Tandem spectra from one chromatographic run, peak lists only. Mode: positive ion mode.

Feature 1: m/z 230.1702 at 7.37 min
strong (>30%): 146.1165
medium (5-30%): 95.0825 115.0901 118.0874 120.0424 126.0712 129.1027 144.0444 145.0083 145.0469 147.1216 166.0745 181.0968 184.1095 192.0932 202.0765 205.0933 213.1109

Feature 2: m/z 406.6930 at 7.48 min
strong (>30%): 406.6970
medium (5-30%): 129.1022 130.0641 327.1532 328.1404 341.1490 350.1548 350.6563 375.6785 384.6838 397.6944
weak (<5%): 220.1680 271.1135 276.7108 284.1158 327.6526 351.1552 398.1927

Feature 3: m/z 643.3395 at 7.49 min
strong (>30%): 312.2280
medium (5-30%): 142.0857 171.1492 199.1437 213.1599 298.2125 313.2311 326.2439 411.2962 412.3004 524.3796 525.3842 574.9444
weak (<5%): 114.0904 129.1017 196.1342 327.2464 425.3117

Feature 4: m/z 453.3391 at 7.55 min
strong (>30%): 100.1112 196.1328 210.1488 227.1756 340.2584 453.3422
medium (5-30%): 101.1132 114.0905 129.1017 147.1121 185.1655 197.1352 199.1798 211.1499 213.1598 241.1903 257.1984 341.2643

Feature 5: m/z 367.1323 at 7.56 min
strong (>30%): 195.0629 281.0998 367.1365
medium (5-30%): 100.1107 129.1022 130.0658 175.0878 282.1030
weak (<5%): 147.1122 196.0641 196.1340 257.2002 326.2417

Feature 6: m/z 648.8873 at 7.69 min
strong (>30%): 298.2127 411.2968 524.3799
medium (5-30%): 129.1024 185.1286 196.1334 199.1436 213.1590 299.2150 300.1913 312.2282 328.1873 329.1837 412.3003 427.2571 525.3816
weak (<5%): 116.0693 540.3380

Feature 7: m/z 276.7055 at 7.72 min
strong (>30%): 192.0931 220.0884
medium (5-30%): 129.1014 197.1281 203.0854 205.1007 235.1122
weak (<5%): 105.0315 191.0884 202.0788 204.0914 257.1952

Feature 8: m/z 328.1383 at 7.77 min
strong (>30%): 105.0690 114.0904 171.1494 185.1644 196.1331 312.2285
medium (5-30%): 106.0725 115.0937 122.0956 142.0859 143.1207 199.1436 213.1596 235.1795 313.2310
weak (<5%): 186.1678

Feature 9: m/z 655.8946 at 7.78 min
strong (>30%): 312.2279 425.3119
medium (5-30%): 142.0857 171.1492 196.1330 199.1440 313.2312 426.3151 538.3956
weak (<5%): 227.1754

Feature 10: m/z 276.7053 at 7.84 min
strong (>30%): 114.0906 150.1290 185.1649 213.1592 220.0886
medium (5-30%): 129.1019 142.0858 182.1170 186.1683 192.0940 196.1328 203.0855 205.1006 206.1706 214.1644 220.1675 235.1111
weak (<5%): 228.1799

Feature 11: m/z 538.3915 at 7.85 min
strong (>30%): 129.1020 142.0853 159.0931 312.2269 425.3121
medium (5-30%): 130.0705 131.0627 140.0698 147.0772 220.1724 255.1623 271.0833 326.2446 372.1316 474.3234 503.5531 511.3020 538.3912

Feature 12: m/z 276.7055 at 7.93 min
strong (>30%): 114.0903 150.1296 185.1646 192.0937 213.1589 220.0889
medium (5-30%): 100.0742 129.1023 142.0869 154.1227 182.1181 196.1327 203.0850 205.1015 220.1672 231.0808 235.1125 258.1812

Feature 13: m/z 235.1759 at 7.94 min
strong (>30%): 105.0692
medium (5-30%): 100.0045 100.9440 106.0708 108.0773 110.0566 123.0420 129.1062 130.0855 131.0900 134.9777 135.1046 145.0626 168.0758 190.0323 192.0929 202.0776 220.0904

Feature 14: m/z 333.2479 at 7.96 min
strong (>30%): 196.1329 220.1676 326.2437
medium (5-30%): 105.0687 114.0904 122.0953 142.0855 150.1293 185.1645 213.1596 235.1803 276.7100 327.2469
weak (<5%): 164.1268 277.2115

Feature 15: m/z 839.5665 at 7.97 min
strong (>30%): 326.2438 439.3276
medium (5-30%): 142.0853 196.1334 213.1599 327.2473 440.3314 552.4106 665.4935 666.4973
weak (<5%): 185.1644 553.4151

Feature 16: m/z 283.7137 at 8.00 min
strong (>30%): 191.0850 192.0929 220.0882 228.2321
medium (5-30%): 115.0534 193.0972 202.0777 203.0848 205.1004 221.0920 253.0428 254.0502 269.0747
weak (<5%): 105.0327 204.0910

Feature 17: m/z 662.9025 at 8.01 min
strong (>30%): 187.1075 225.1234 243.1331 312.2282 329.1827 342.2018 425.3124 455.2866 538.3964
medium (5-30%): 298.2141 313.2303 314.2065 326.2424 343.2046 426.3154 442.2677 456.2898 568.3691

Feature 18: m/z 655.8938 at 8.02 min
strong (>30%): 312.2288 425.3123
medium (5-30%): 129.1021 142.0852 171.1488 187.1075 196.1327 199.1452 213.1598 227.1741 298.2111 300.1914 313.2320 326.2451 328.1861 329.1822 426.3142 538.3992

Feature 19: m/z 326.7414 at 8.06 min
strong (>30%): 100.1104 114.0903 116.9662 125.0271 129.1013 134.9781 142.0847 144.0453 150.1292 185.1659 196.1338 213.1594
medium (5-30%): 105.0678 130.0658 152.9468 170.9577 240.1741 312.2278

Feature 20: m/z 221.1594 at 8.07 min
strong (>30%): 149.0231
medium (5-30%): 105.0674 111.0470 115.0549 119.0475 121.0279 133.9626 134.9565 143.0748 150.0258 150.0475 165.0699 189.0692 191.0857 192.0917 202.0758
weak (<5%): 190.0768 191.0005

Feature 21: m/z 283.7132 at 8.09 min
strong (>30%): 191.0857 192.0929 220.0886 228.2321
medium (5-30%): 105.0327 115.0541 190.0776 193.0980 202.0774 203.0846 204.0911 205.1019 219.0817 221.0924 269.0742
weak (<5%): 142.0401 178.0778 235.1134

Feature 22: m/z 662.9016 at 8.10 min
strong (>30%): 312.2270 334.1535 380.1604 425.3128 520.2299 566.2368 567.2394
medium (5-30%): 159.0925 171.1497 213.1603 225.1226 326.2427 329.1819 342.2012 362.1466 510.2116 522.2122 619.2643

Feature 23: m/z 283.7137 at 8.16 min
strong (>30%): 220.0882
medium (5-30%): 100.1109 129.1019 157.1369 191.0847 192.0936 193.0973 203.0857 204.0906 205.1010 213.1606 221.0916 231.0802 235.1117
weak (<5%): 185.1642 196.1309 263.1066

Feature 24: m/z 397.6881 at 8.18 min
strong (>30%): 397.6929
medium (5-30%): 100.1110 129.1024 130.0643 275.1090 284.1171 296.1344 318.1454 321.1104 328.2208 332.1436 340.2584 341.1490 355.2539 375.6808
weak (<5%): 114.0899 126.0550 363.2375

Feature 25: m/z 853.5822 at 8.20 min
strong (>30%): 326.2434 340.2586 439.3263 453.3421
medium (5-30%): 100.1106 142.0864 196.1331 210.1478 213.1590 227.1744 327.2483 328.2479 341.2621 440.3298 552.4127 566.4266 679.5104 680.5142

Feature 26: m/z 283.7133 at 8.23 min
strong (>30%): 192.0935 220.0882
medium (5-30%): 100.1114 114.0909 150.1293 174.0551 189.0789 191.0853 193.0976 203.0852 204.0914 205.1008 220.1093 221.0922 235.1115 248.1074 249.1098 280.1358

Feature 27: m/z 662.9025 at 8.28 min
strong (>30%): 187.1081 328.2231 329.1829 356.2177 455.2852
medium (5-30%): 129.1015 200.1279 239.1402 257.1511 330.1865 357.2210 442.2663 456.2878 469.3039 563.3447 568.3705 653.8998 656.3987

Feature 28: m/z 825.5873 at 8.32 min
strong (>30%): 326.2436 439.3273
medium (5-30%): 196.1330 213.1597 327.2467 440.3302 552.4113 553.4145 665.4944
weak (<5%): 185.1647

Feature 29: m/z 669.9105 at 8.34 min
strong (>30%): 326.2432 439.3272
medium (5-30%): 159.0924 253.1543 271.1074 288.1347 303.1338 327.2454 329.1815 356.2178 360.1686 370.2339 373.1653 388.1654 440.3301 469.3044 552.4114 574.2455

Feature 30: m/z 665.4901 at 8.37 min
strong (>30%): 129.1016 143.1159 187.1077 239.1384 253.1550 271.1655 329.1825 342.2395 356.2170 370.2329 469.3031
medium (5-30%): 182.1184 298.1755 326.2467 328.2230 330.1842 384.2482 442.2646

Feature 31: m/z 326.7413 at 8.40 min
strong (>30%): 114.0903 129.1028 142.0853 171.1496
medium (5-30%): 98.0589 115.0082 116.9668 125.0289 130.0837 134.9788 139.0861 144.0440 152.9452 185.1593 196.1337 213.1598 255.1712 312.2254

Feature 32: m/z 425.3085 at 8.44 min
strong (>30%): 129.1012 130.0647 142.0857 220.1671 347.1393
medium (5-30%): 109.0648 114.0918 140.0679 145.0979 160.0765 196.1313 213.1566 249.1284 255.1675 257.1989 277.7116 312.2291 340.2601

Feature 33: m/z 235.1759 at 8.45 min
strong (>30%): 105.0694
medium (5-30%): 107.0049 112.0398 112.0765 117.9374 121.0355 128.9657 129.1013 130.0853 132.0442 139.0890 140.0108 152.1172 163.1147 191.0828 199.1861 202.0856 220.0834

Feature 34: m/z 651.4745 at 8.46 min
strong (>30%): 159.0919 283.1649 285.1234 302.1493 326.1864 354.1808
medium (5-30%): 116.0697 124.1112 130.0638 170.0603 214.0980 225.1021 257.1284 345.1713 355.1842 373.1658 512.2653 540.2602

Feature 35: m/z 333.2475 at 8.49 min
strong (>30%): 114.0905 196.1328 220.1678 276.7096 326.2438
medium (5-30%): 142.0861 150.1295 185.1652 213.1596 221.1714 255.1699 277.2119 327.2467
weak (<5%): 164.1269 227.1766

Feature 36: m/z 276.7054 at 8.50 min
strong (>30%): 192.0937 220.0874
medium (5-30%): 114.0928 150.1307 185.1654 191.0847 196.1334 203.0859 204.0930 205.1011 213.1591 235.1123
weak (<5%): 105.0325 182.1183 190.0767 197.1307 221.0965 231.0812

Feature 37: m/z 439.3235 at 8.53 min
strong (>30%): 114.0905 142.0854 196.1337 213.1600 220.1677 276.7106 326.2444 439.3285
medium (5-30%): 122.0958 129.1013 185.1642 197.1345 221.1677 227.1747 277.2102 312.2269 327.2480 404.7883

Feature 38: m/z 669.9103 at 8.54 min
strong (>30%): 187.1075 329.1821 356.2180 370.2329 442.2657 469.3021
medium (5-30%): 129.1012 239.1395 253.1551 258.1456 326.2437 328.2230 330.1855 342.2385 371.2365 470.3039 582.3853 656.3964

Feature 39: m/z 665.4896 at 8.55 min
strong (>30%): 129.1017 187.1076 239.1385 329.1824 356.2179 370.2331 469.3009
medium (5-30%): 182.1173 196.1338 253.1543 258.1452 271.1655 298.1764 328.2226 330.1856 342.2385 442.2658 470.3036

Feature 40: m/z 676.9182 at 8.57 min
strong (>30%): 187.1077 201.1231 253.1539 267.1702 271.1653 285.1810 326.2437 329.1821 342.2380 343.1972 356.2167 370.2335 384.2490 439.3285 442.2648 469.3023 483.3166
medium (5-30%): 356.2535

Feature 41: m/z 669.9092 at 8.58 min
strong (>30%): 129.1018 187.1079 326.2438 329.1819 356.2173 370.2332 442.2663 469.3017
medium (5-30%): 239.1383 253.1539 328.2231 330.1846 342.2382 439.3285 470.3035 552.4127 582.3838 656.3965

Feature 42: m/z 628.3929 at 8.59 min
strong (>30%): 232.1289 253.1540 267.1706 298.1768 345.2145 370.2334 384.2481 483.3182 625.4042
medium (5-30%): 143.1165 161.0921 196.1344 271.1651 285.1801 342.2361 356.2522 559.3434 626.3994

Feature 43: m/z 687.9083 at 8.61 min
strong (>30%): 159.0917 187.1073 253.1554 267.1705 285.1240 302.1495 317.1500 326.2441 340.2589 343.1971 360.1703 370.2325 384.2495 388.1656 453.3416 483.3172 687.9144
medium (5-30%): 574.2442

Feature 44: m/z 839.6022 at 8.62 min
strong (>30%): 326.2434 439.3280
medium (5-30%): 142.0852 185.1641 196.1328 210.1497 213.1593 227.1746 327.2469 340.2596 440.3306 453.3429 552.4130 566.4275 679.5112
weak (<5%): 553.4146

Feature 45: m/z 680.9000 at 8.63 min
strong (>30%): 143.1166 182.1178 187.1071 196.1329 201.1234 253.1544 267.1702 271.1656 285.1800 329.1817 343.1965 370.2338 384.2489 442.2666 483.3175
medium (5-30%): 298.1762 342.2378 356.2535

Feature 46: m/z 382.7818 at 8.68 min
strong (>30%): 130.0643 364.1319
medium (5-30%): 129.1001 131.0680 142.0851 170.0602 185.1650 220.1673 276.7092 277.2115 321.1266 326.2441 330.1326 365.1352 373.1377

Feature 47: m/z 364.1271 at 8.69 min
strong (>30%): 130.0642 364.1325
medium (5-30%): 95.0845 129.1017 131.0695 132.1012 170.0625 268.0388
weak (<5%): 107.0870 130.0879 319.2302 358.1038

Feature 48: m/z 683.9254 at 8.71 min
strong (>30%): 159.0917 285.1232 302.1500 360.1704 388.1653
medium (5-30%): 116.0697 130.0644 170.0602 202.0862 214.0975 225.1023 257.1282 317.1499 345.1706 373.1659 546.2500 574.2444 661.3115

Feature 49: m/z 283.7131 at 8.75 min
strong (>30%): 192.0928 220.0881
medium (5-30%): 191.0850 193.0975 203.0853 204.0911 205.1008 221.0919 235.1120
weak (<5%): 202.0766

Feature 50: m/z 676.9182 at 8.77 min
strong (>30%): 187.1080 329.1819 342.2386 370.2337 483.3173
medium (5-30%): 129.1014 214.1437 253.1547 270.1813 271.1656 330.1848 371.2362 442.2663 484.3202 596.4003 656.3967 672.2770 673.2803

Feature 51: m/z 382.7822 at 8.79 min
strong (>30%): 114.0895 129.1019 130.0656 213.1592 249.0906 270.1992 303.1009 326.2464 345.1272 364.1276
medium (5-30%): 101.0014 136.9728 185.1649 269.7021 312.2294 312.2921 352.2351 363.2433

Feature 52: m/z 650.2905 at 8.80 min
strong (>30%): 116.0700 120.0797 159.0916 263.1393 285.1229 302.1502 317.1492 321.1601 349.1549
medium (5-30%): 130.0645 202.0865 257.1278 306.1599 322.1622 334.1555 388.1664 535.2328 650.2950

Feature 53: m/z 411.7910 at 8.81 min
strong (>30%): 95.0838 100.1101 114.0904 129.1005 130.0644 177.1023 196.1331 205.0976 227.1751 235.1781 255.1717 257.1609 326.2451 370.2456
medium (5-30%): 119.0858 147.1120 291.0222 409.2126

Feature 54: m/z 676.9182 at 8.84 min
strong (>30%): 187.1075 329.1825 342.2385 370.2333 483.3172
medium (5-30%): 129.1017 214.1442 253.1543 271.1649 326.2439 330.1849 371.2372 442.2662 484.3204 570.3549 596.4012 656.3977 676.9219

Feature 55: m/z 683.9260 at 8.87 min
strong (>30%): 187.1073 201.1237 267.1703 285.1812 329.1819 342.2388 343.1975 370.2334 384.2497 483.3167 497.3325
medium (5-30%): 129.1015 253.1551 356.2546 442.2658 484.3204 577.3646 596.4001

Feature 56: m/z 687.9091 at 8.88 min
strong (>30%): 187.1076 267.1706 285.1808 329.1822 356.2542 370.2333 384.2493 483.3173 497.3334
medium (5-30%): 196.1329 201.1231 214.1444 342.2386 343.1983 371.2368 385.2520 442.2662 498.3375

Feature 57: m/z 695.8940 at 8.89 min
strong (>30%): 187.1079 267.1711 285.1817 356.2534 384.2494 497.3331 695.9037
medium (5-30%): 143.1171 201.1225 214.1434 329.1812 351.1619 385.2509 498.3351 588.3556 588.8560 610.4156 685.9188

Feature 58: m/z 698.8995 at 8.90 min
strong (>30%): 187.1073 196.1328 267.1706 285.1832 384.2499 695.9082 698.9081
medium (5-30%): 143.1173 201.1234 214.1449 329.1825 351.1614 356.2532 385.2517 694.9171 695.4174 696.4023 696.9033

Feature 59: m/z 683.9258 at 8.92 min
strong (>30%): 187.1077 267.1705 285.1812 329.1823 384.2491 497.3326
medium (5-30%): 214.1442 330.1849 356.2538 370.2329 385.2515 442.2663 498.3349 577.3645 577.8660 610.4163 656.3964 683.9313

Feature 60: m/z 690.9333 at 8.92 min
strong (>30%): 267.1700 285.1805 343.1968 384.2488 497.3337
medium (5-30%): 143.1177 187.1080 201.1231 214.1438 284.1960 344.2006 356.2540 385.2517 456.2821 498.3343 584.3727 584.8721 610.4172

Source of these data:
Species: Photorhabdus or Xenorhabdus
Mass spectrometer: impact
Preparation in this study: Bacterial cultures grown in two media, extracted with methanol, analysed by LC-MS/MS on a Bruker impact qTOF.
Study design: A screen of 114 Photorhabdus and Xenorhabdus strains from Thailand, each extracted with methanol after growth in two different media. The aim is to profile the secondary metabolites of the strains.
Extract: methanol
Method: Bruker impact qTOF LC-MS/MS
Material: bacterial culture extract
Dataset: PhotoXeno Thai screen
